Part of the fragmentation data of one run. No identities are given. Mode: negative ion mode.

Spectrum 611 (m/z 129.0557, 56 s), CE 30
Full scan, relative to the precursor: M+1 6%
> 85.0660(3%)
> 129.0559(100%)

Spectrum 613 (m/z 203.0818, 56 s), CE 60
> 59.0140(25%)
> 71.9123(11%)
> 111.0319(11%)
> 117.9285(15%)
> 201.0717(100%)

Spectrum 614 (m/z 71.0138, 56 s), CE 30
> 59.6127(31%)
> 62.1098(28%)
> 71.0139(100%)

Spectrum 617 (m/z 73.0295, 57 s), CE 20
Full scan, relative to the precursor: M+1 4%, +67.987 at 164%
> 51.5753(77%)
> 53.5078(73%)
> 53.8135(100%)

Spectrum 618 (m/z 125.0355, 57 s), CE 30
> 82.0050(43%)
> 97.0398(51%)
> 125.0353(100%)

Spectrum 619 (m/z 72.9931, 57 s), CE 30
> 72.9931(2%)
> 73.0295(100%)

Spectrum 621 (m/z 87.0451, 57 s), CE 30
> 57.0648(13%)
> 65.6692(14%)
> 87.0452(100%)

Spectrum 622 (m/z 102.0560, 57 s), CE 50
> 58.6146(100%)

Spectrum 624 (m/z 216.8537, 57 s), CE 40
> 59.0139(86%)
> 61.9884(32%)
> 99.9260(4%)
> 106.9310(3%)
> 116.9286(68%)
> 170.8878(6%)
> 174.9930(27%)
> 199.8511(100%)
> 201.0710(22%)
> 202.0788(61%)
> 203.0869(64%)
> 216.8540(61%)

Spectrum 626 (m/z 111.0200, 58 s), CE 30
> 110.9752(17%)
> 111.0101(24%)
> 111.0200(100%)
> 111.0293(20%)

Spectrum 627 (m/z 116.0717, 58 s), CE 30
> 99.9257(100%)
> 114.1218(4%)
> 116.0715(36%)

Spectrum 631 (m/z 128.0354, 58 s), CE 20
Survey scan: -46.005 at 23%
> 89.7410(5%)
> 119.9266(5%)
> 128.0355(100%)

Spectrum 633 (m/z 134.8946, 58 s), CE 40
> 66.0099(3%)
> 93.0206(2%)
> 99.9259(5%)
> 108.0316(2%)
> 134.8948(100%)

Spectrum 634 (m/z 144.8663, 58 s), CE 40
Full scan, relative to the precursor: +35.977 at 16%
> 66.0099(14%)
> 117.0210(5%)
> 118.0159(4%)
> 144.8663(100%)

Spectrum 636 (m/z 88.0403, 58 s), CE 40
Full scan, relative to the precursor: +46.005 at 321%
> 54.0509(18%)
> 88.0404(100%)

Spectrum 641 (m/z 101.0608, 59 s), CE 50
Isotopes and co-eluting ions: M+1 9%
> 96.0824(4%)
> 101.0607(100%)

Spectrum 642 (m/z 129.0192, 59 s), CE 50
> 57.8927(100%)
> 61.6225(95%)
> 66.3566(89%)
> 85.3297(95%)

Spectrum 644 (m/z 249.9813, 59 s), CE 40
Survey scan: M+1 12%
> 100.9337(23%)
> 136.0406(7%)
> 150.0567(6%)
> 164.0353(6%)
> 174.2105(4%)
> 189.8730(6%)
> 201.0721(30%)
> 202.0788(100%)
> 203.0868(96%)
> 203.9753(4%)
> 207.8833(5%)
> 214.9092(5%)
> 249.9813(14%)

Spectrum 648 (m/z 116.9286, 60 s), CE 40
> 66.0096(6%)
> 90.0097(22%)
> 100.9258(100%)
> 101.9248(3%)

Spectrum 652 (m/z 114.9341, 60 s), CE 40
> 84.9389(2%)
> 86.9541(2%)
> 97.9314(22%)
> 99.9261(4%)
> 114.9342(100%)

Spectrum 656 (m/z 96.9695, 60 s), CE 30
> 67.9152(57%)
> 72.0081(50%)
> 78.9594(100%)
> 96.9697(100%)

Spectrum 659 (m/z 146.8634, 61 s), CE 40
> 61.9884(100%)
> 66.0098(8%)
> 92.0129(6%)
> 119.0240(6%)
> 146.8633(15%)

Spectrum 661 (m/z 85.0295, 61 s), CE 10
> 50.9713(9%)
> 57.9936(15%)
> 85.0296(100%)

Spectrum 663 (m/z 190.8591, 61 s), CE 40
> 61.9884(11%)
> 144.8666(100%)
> 190.8602(8%)

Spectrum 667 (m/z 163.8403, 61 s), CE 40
> 78.9189(2%)
> 83.9513(2%)
> 92.0504(2%)
> 108.0341(2%)
> 138.9174(2%)
> 150.1908(2%)
> 163.8403(100%)

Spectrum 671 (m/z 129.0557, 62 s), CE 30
> 103.0572(16%)
> 129.0560(100%)

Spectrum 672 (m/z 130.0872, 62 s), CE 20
> 105.0033(4%)
> 107.0028(4%)
> 130.0873(100%)

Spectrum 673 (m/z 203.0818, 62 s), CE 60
> 50.0028(10%)
> 59.0140(43%)
> 160.0560(11%)
> 165.9692(14%)
> 168.2073(12%)
> 201.0719(100%)

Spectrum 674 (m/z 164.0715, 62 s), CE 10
> 163.8404(100%)
> 163.8952(1%)
> 163.9120(2%)
> 164.0212(1%)
> 164.0357(1%)
> 164.0717(3%)

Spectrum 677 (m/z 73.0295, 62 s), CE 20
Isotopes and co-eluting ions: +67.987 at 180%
> 53.1423(100%)
> 64.1509(99%)

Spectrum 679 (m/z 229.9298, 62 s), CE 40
> 177.1152(2%)
> 201.0717(28%)
> 202.0788(100%)
> 202.9768(3%)
> 203.0866(87%)

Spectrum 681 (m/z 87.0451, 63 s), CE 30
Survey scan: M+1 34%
> 63.9974(15%)
> 87.0452(100%)

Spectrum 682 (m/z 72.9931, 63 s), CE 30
> 68.2428(65%)
> 72.9930(100%)

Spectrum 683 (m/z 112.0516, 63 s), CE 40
> 63.1630(24%)
> 95.7461(26%)
> 97.9316(100%)

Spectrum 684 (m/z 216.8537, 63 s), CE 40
> 59.0139(64%)
> 61.9884(32%)
> 99.9261(6%)
> 116.9287(75%)
> 127.0653(3%)
> 127.0770(2%)
> 135.1035(2%)
> 170.8876(11%)
> 174.9925(18%)
> 199.8271(3%)
> 199.8513(100%)
> 201.0717(23%)
> 202.0788(79%)
> 202.1028(4%)
> 202.9786(3%)
> 203.0867(75%)
> 216.8541(74%)

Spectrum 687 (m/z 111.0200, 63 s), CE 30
> 50.8404(18%)
> 75.1224(18%)
> 91.7556(16%)
> 109.4463(18%)
> 111.0203(100%)

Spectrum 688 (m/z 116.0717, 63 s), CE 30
> 70.0182(6%)
> 99.9258(100%)
> 116.0716(35%)

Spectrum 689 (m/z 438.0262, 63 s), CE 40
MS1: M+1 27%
> 79.9575(10%)
> 80.9652(5%)
> 93.0347(13%)
> 195.0456(6%)
> 201.0712(30%)
> 202.0788(88%)
> 202.9800(3%)
> 203.0868(98%)
> 245.8209(2%)
> 271.0760(4%)
> 353.0490(100%)
> 375.0313(18%)
> 404.1169(2%)

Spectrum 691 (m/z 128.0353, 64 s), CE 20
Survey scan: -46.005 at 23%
> 60.5419(5%)
> 62.1974(5%)
> 64.2432(5%)
> 75.4862(4%)
> 99.3553(4%)
> 112.4136(5%)
> 128.0355(100%)

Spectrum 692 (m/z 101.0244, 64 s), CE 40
> 54.8980(100%)

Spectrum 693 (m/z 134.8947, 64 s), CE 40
> 66.0098(3%)
> 91.0554(2%)
> 93.0206(1%)
> 99.9257(4%)
> 108.0316(1%)
> 134.8947(100%)

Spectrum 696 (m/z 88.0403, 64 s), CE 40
> 62.1021(16%)
> 88.0404(100%)

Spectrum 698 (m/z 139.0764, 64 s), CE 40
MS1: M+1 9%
> 138.8906(1%)
> 139.0402(1%)
> 139.0479(1%)
> 139.0764(100%)
> 139.1042(1%)
> 139.1200(1%)

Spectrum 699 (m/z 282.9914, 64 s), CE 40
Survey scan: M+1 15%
> 100.9335(7%)
> 116.9286(100%)
> 148.9699(2%)
> 192.9598(3%)
> 192.9967(3%)
> 201.0714(9%)
> 202.0788(23%)
> 203.0868(24%)
> 220.9915(3%)
> 236.9866(3%)
> 264.9808(17%)
> 282.9917(10%)

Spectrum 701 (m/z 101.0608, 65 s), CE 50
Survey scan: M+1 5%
> 100.9261(3%)
> 100.9337(3%)
> 100.9461(8%)
> 101.0608(100%)

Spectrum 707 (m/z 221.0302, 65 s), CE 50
> 59.0137(4%)
> 61.9885(5%)
> 108.0105(3%)
> 156.9219(5%)
> 166.0997(3%)
> 201.0720(23%)
> 202.0788(100%)
> 203.0865(84%)

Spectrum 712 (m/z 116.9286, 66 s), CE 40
> 66.0099(4%)
> 66.9529(3%)
> 90.0099(22%)
> 100.9260(100%)

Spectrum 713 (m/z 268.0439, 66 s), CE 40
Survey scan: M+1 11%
> 61.9885(7%)
> 116.9289(6%)
> 139.0764(61%)
> 183.0446(2%)
> 183.0662(100%)
> 183.0874(3%)
> 201.0714(13%)
> 202.0788(43%)
> 203.0868(42%)
> 250.0328(4%)
> 268.0441(11%)

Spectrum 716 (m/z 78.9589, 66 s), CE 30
> 53.5158(100%)

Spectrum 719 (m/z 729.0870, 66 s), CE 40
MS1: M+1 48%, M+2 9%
> 79.9573(9%)
> 80.9653(4%)
> 93.0345(9%)
> 195.0464(5%)
> 201.0715(14%)
> 202.0788(43%)
> 203.0871(37%)
> 271.0768(2%)
> 273.0925(3%)
> 353.0492(100%)
> 375.0308(7%)
> 729.0862(5%)

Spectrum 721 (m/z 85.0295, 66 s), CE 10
> 84.9908(42%)
> 85.0043(100%)
> 85.0295(23%)

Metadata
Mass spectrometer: Thermo Orbitrap Exploris 120
Preparation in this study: Cells extracted with cold 80% methanol, sonicated, dried under nitrogen and reconstituted. HILIC ( Atlantis Premier BEH Z-HILIC) on Orbitrap Exploris 120, negative ESI, m/z 70-1050, MS2 HCD.
Run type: pooled QC
This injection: material: Colon; chromatography: HILIC; Atlantis Premier BEH Z-HILIC Column (2.1 × 100 mm, 1.7 μm)
Dataset: Metabolic Flux Analysis of Glycolysis and the Pentose Phosphate Pathway Using U-¹³C-Glucose Stable Isotope Tracing in WT type and TIGAR-knockout HIEC-6 cells
Accession: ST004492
